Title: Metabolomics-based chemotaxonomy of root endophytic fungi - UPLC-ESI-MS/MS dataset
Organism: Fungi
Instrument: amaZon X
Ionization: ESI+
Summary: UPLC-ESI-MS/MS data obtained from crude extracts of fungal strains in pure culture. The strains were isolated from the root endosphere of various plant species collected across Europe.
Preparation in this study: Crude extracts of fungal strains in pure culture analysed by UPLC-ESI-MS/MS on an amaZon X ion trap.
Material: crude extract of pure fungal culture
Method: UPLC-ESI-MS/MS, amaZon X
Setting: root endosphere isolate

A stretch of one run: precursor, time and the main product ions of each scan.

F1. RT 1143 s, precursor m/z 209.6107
mz[122.834]=12
mz[149.053]=15
mz[163.061]=21
mz[167.058]=31
mz[171.961]=13
mz[188.897]=13
mz[189.913]=19
mz[191.059]=100
mz[193.931]=22
mz[207.911]=26

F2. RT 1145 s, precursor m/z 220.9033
mz[111.075]=100
mz[121.988]=68
mz[146.972]=40
mz[178.989]=42
mz[191.940]=50
mz[193.052]=44
mz[198.115]=43
mz[203.022]=40
mz[203.214]=68
mz[207.772]=42

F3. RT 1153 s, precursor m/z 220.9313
mz[111.004]=80
mz[122.051]=100
mz[134.836]=70
mz[163.147]=70
mz[191.051]=47
mz[193.047]=75
mz[198.928]=60
mz[201.946]=67
mz[203.028]=66
mz[216.147]=52

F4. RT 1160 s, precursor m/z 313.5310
mz[109.101]=54
mz[123.121]=35
mz[165.060]=47
mz[217.147]=65
mz[257.201]=100
mz[267.212]=47
mz[290.910]=34
mz[293.918]=49
mz[294.941]=60
mz[304.148]=45
